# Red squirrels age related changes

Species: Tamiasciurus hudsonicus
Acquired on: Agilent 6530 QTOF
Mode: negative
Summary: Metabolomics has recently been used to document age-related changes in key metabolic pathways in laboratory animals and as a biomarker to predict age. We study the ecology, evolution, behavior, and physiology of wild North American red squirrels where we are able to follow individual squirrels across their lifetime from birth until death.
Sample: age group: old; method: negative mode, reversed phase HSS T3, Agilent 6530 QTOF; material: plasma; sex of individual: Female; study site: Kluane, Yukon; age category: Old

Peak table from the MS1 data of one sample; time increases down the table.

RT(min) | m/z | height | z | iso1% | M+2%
3.65 | 487.112 | 2.1e3 | - | - | -
3.65 | 497.139 | 1.9e3 | - | - | -
3.65 | 499.129 | 1.7e3 | - | - | -
3.65 | 499.064 | 1.5e3 | - | - | -
3.65 | 387.089 | 2.0e3 | 1 | 25 | -
3.65 | 187.060 | 1.5e3 | - | - | -
3.66 | 249.087 | 2.5e3 | 1 | 19 | 52
3.67 | 221.093 | 3.4e3 | - | - | -
3.67 | 83.051 | 3.1e3 | - | - | -
3.67 | 839.309 | 2.9e3 | 1 | 65 | -
3.67 | 651.205 | 2.5e3 | - | - | -
3.67 | 116.051 | 2.0e3 | - | - | -
3.67 | 127.040 | 2.0e3 | - | - | -
3.67 | 868.264 | 1.9e3 | 1 | 87 | -
3.67 | 392.150 | 1.9e3 | - | - | -
3.67 | 101.060 | 1.6e3 | - | - | -
3.67 | 577.188 | 1.4e3 | 1 | 47 | -
3.67 | 300.074 | 1.3e3 | - | - | -
3.68 | 433.145 | 4.6e3 | 1 | 25 | -
3.68 | 655.225 | 3.3e3 | 1 | 39 | 100
3.68 | 870.258 | 3.0e3 | 1 | 66 | 64
3.68 | 489.109 | 2.4e3 | - | - | -
3.68 | 651.201 | 2.4e3 | 1 | 49 | 50
3.68 | 649.208 | 2.1e3 | 1 | 36 | -
3.68 | 191.021 | 2.0e3 | - | - | -
3.68 | 665.181 | 1.6e3 | 1 | 44 | 104
3.68 | 204.211 | 1.6e3 | - | - | -
3.69 | 243.050 | 4.7e3 | - | - | -
3.69 | 841.305 | 4.7e3 | 1 | 54 | 59
3.69 | 265.037 | 2.2e3 | - | - | -
3.69 | 189.076 | 1.8e3 | - | - | -
3.69 | 264.044 | 1.5e3 | - | - | -
3.70 | 301.066 | 2.0e3 | 1 | 33 | -
3.70 | 659.217 | 1.4e3 | 1 | 33 | -
3.70 | 395.099 | 1.3e3 | - | - | -
3.70 | 491.118 | 2.3e3 | 1 | 25 | 62
3.70 | 702.148 | 1.6e3 | 1 | 39 | -
3.70 | 322.006 | 1.6e3 | - | - | -
3.70 | 144.066 | 1.5e3 | - | - | -
3.71 | 299.071 | 4.1e3 | - | - | -
3.71 | 61.989 | 1.4e3 | - | - | -
3.72 | 253.063 | 4.5e3 | - | - | -
3.72 | 339.059 | 1.9e3 | - | - | -
3.73 | 333.040 | 1.9e3 | - | - | -
3.73 | 288.060 | 1.5e3 | - | - | -
3.73 | 328.955 | 1.5e3 | - | - | -
3.75 | 382.101 | 1.7e3 | - | - | -
3.76 | 171.012 | 1.8e3 | - | - | -
3.78 | 375.181 | 2.1e3 | - | - | -
3.78 | 207.051 | 1.4e3 | - | - | -
3.80 | 217.029 | 1.7e3 | - | - | -
3.81 | 373.092 | 1.5e3 | - | - | -
3.83 | 164.929 | 1.6e3 | - | - | -
3.88 | 197.026 | 1.4e3 | - | - | -
3.91 | 239.009 | 2.5e3 | 1 | 19 | 44
3.92 | 249.038 | 5.2e3 | 1 | 11 | -
3.92 | 383.120 | 1.5e3 | - | - | -
3.94 | 400.162 | 4.4e3 | 1 | 27 | -
3.94 | 489.103 | 1.5e3 | 1 | 39 | -
3.94 | 305.916 | 1.4e3 | - | - | -
3.95 | 311.076 | 1.4e3 | - | - | -
3.95 | 264.110 | 3.8e3 | - | - | -
3.95 | 281.100 | 2.1e3 | - | - | -
3.95 | 473.194 | 1.7e3 | 1 | 29 | 33
3.96 | 422.114 | 1.3e3 | - | - | -
3.98 | 203.001 | 3.0e3 | - | - | -
3.98 | 131.071 | 1.6e3 | - | - | -
4.02 | 308.048 | 2.1e3 | - | - | -
4.08 | 365.003 | 1.5e3 | - | - | -
4.09 | 369.014 | 2.3e3 | - | - | -
4.09 | 345.018 | 1.8e3 | - | - | -
4.09 | 374.956 | 1.5e3 | - | - | -
4.10 | 343.020 | 5.4e3 | - | - | -
4.10 | 255.822 | 4.9e3 | - | - | -
4.10 | 411.923 | 1.8e3 | - | - | -
4.10 | 259.816 | 1.8e3 | - | - | -
4.10 | 175.022 | 1.4e3 | - | - | -
4.10 | 257.819 | 5.5e3 | - | - | -
4.10 | 409.926 | 3.2e3 | - | - | -
4.10 | 375.033 | 2.9e3 | 1 | 19 | -
4.10 | 321.040 | 2.0e3 | 1 | 34 | 49
4.10 | 615.092 | 1.4e3 | - | - | -
4.10 | 197.807 | 1.3e3 | - | - | -
4.12 | 164.835 | 2.9e3 | - | - | -
4.16 | 137.024 | 2.7e3 | - | - | -
4.16 | 197.022 | 1.4e3 | - | - | -
4.17 | 456.208 | 3.1e3 | 1 | 21 | -
4.19 | 186.055 | 2.7e3 | 1 | 23 | -
4.20 | 245.128 | 2.5e3 | 1 | 23 | -
4.20 | 181.048 | 1.4e3 | - | - | -
4.21 | 161.045 | 2.3e3 | - | - | -
4.30 | 131.071 | 1.7e3 | - | - | -
4.30 | 215.032 | 1.8e3 | - | - | -
4.34 | 222.077 | 7.3e3 | 1 | 14 | -
4.35 | 337.054 | 3.2e3 | 1 | 17 | -
4.35 | 327.026 | 2.0e3 | - | - | -
4.37 | 164.927 | 1.6e3 | - | - | -
4.38 | 158.082 | 4.2e3 | - | - | -
4.45 | 259.005 | 2.6e3 | - | - | -
4.45 | 265.032 | 1.3e3 | - | - | -
4.46 | 281.100 | 3.8e3 | - | - | -
4.46 | 127.039 | 1.9e3 | - | - | -
4.47 | 187.014 | 5.0e3 | 1 | 10 | 41
4.48 | 254.928 | 1.9e3 | - | - | -
4.49 | 145.043 | 2.9e3 | 1 | 12 | -
4.49 | 259.009 | 2.3e3 | - | - | -
4.50 | 265.029 | 1.5e3 | - | - | -
4.57 | 332.058 | 1.5e3 | - | - | -
4.58 | 205.839 | 3.0e3 | - | - | -
4.60 | 207.836 | 2.4e3 | - | - | -
4.63 | 180.973 | 1.6e3 | - | - | -
4.65 | 190.928 | 1.3e3 | - | - | -
4.70 | 242.996 | 6.6e3 | 1 | 12 | 9
4.71 | 131.071 | 4.4e3 | - | - | -
4.72 | 259.129 | 5.3e3 | 1 | 14 | -
4.73 | 175.097 | 1.4e3 | - | - | -
4.75 | 164.930 | 1.5e3 | - | - | -
4.75 | 102.957 | 1.4e3 | - | - | -
4.77 | 182.046 | 2.8e3 | - | - | -
4.78 | 138.056 | 4.5e3 | 1 | 15 | -
4.85 | 158.081 | 1.4e3 | - | - | -
4.86 | 187.014 | 5.3e3 | - | - | -
4.87 | 281.101 | 5.8e3 | 1 | 16 | -
4.87 | 254.928 | 2.4e3 | - | - | -
4.88 | 164.836 | 2.8e3 | - | - | -
4.88 | 289.897 | 2.6e3 | - | - | -
4.88 | 189.012 | 1.7e3 | - | - | -
4.88 | 256.928 | 1.4e3 | - | - | -
4.89 | 326.088 | 2.5e3 | - | - | -
4.89 | 291.894 | 2.3e3 | - | - | -
4.90 | 308.114 | 1.7e3 | - | - | -
4.90 | 259.012 | 2.3e3 | - | - | -
4.90 | 265.030 | 1.4e3 | - | - | -
4.91 | 308.110 | 1.7e3 | - | - | -
4.92 | 330.096 | 5.1e3 | 1 | 25 | -
4.92 | 379.092 | 2.1e3 | - | - | -
4.92 | 134.061 | 1.9e3 | - | - | -
4.93 | 160.842 | 8.5e3 | - | - | -
4.93 | 162.838 | 8.0e3 | - | - | -
4.93 | 246.038 | 7.0e3 | 1 | 13 | -
4.93 | 236.009 | 4.5e3 | - | - | -
4.93 | 557.260 | 3.1e3 | 1 | 27 | -
4.93 | 357.110 | 2.3e3 | 1 | 28 | -
4.93 | 338.893 | 2.3e3 | - | - | -
4.94 | 214.028 | 3.2e3 | - | - | -
4.95 | 238.006 | 1.6e3 | - | - | -
4.95 | 165.020 | 1.5e3 | - | - | -
4.99 | 180.971 | 1.4e3 | - | - | -
5.00 | 175.063 | 2.6e3 | - | - | -
5.07 | 121.029 | 6.1e3 | 1 | 8 | -
5.15 | 982.992 | 2.4e3 | - | - | -
5.15 | 967.004 | 2.3e3 | 1 | 24 | -
5.15 | 215.032 | 1.6e3 | - | - | -
5.16 | 205.011 | 1.4e3 | - | - | -
5.17 | 293.114 | 2.8e3 | - | - | -
5.20 | 273.008 | 2.8e3 | 1 | 15 | -
5.23 | 815.240 | 2.4e3 | 1 | 41 | -
5.25 | 769.233 | 1.8e3 | 1 | 36 | -
5.26 | 257.071 | 2.0e3 | - | - | -
5.30 | 242.943 | 1.3e3 | - | - | -
5.31 | 252.087 | 1.5e3 | - | - | -
5.34 | 164.928 | 1.7e3 | - | - | -
5.35 | 261.103 | 5.2e3 | 1 | 22 | -
5.35 | 259.108 | 3.5e3 | 1 | 20 | -
5.38 | 479.122 | 1.8e3 | - | - | -
5.38 | 190.928 | 1.4e3 | - | - | -
5.45 | 365.051 | 1.3e3 | - | - | -
5.45 | 262.910 | 4.3e3 | - | - | -
5.45 | 359.035 | 2.7e3 | 1 | 18 | -
5.45 | 222.015 | 1.7e3 | - | - | -
5.45 | 201.077 | 1.4e3 | - | - | -
5.46 | 266.996 | 3.2e3 | - | - | -
5.46 | 261.903 | 2.9e3 | - | - | -
5.46 | 273.012 | 2.8e3 | - | - | -
5.46 | 201.075 | 1.5e3 | - | - | -
5.47 | 264.907 | 2.8e3 | - | - | -
5.48 | 131.071 | 4.9e3 | 1 | 12 | -
5.48 | 263.902 | 2.2e3 | - | - | -
5.51 | 203.091 | 1.4e3 | - | - | -
5.53 | 163.039 | 1.5e3 | - | - | -
5.59 | 375.131 | 2.0e3 | 1 | 23 | -
5.59 | 220.061 | 1.4e3 | - | - | -
5.62 | 363.145 | 1.5e3 | - | - | -
5.65 | 199.058 | 6.2e3 | 1 | 11 | -
5.65 | 59.015 | 3.6e3 | - | - | -
5.65 | 189.029 | 3.1e3 | - | - | -
5.65 | 753.239 | 1.6e3 | 1 | 40 | -
5.65 | 799.242 | 1.5e3 | 1 | 42 | -
5.66 | 467.133 | 3.0e3 | 1 | 28 | 44
5.67 | 431.155 | 2.8e3 | 1 | 17 | -
5.75 | 260.054 | 1.7e3 | - | - | -
5.79 | 151.039 | 1.6e3 | - | - | -
5.83 | 375.129 | 1.4e3 | - | - | -
5.87 | 181.047 | 1.5e3 | - | - | -
5.94 | 188.092 | 3.6e3 | - | - | -
5.98 | 164.928 | 1.7e3 | - | - | -
6.00 | 175.097 | 1.3e3 | - | - | -
6.05 | 417.204 | 1.4e3 | - | - | -
6.06 | 242.944 | 1.5e3 | - | - | -
6.25 | 316.096 | 1.5e3 | 1 | 25 | 37
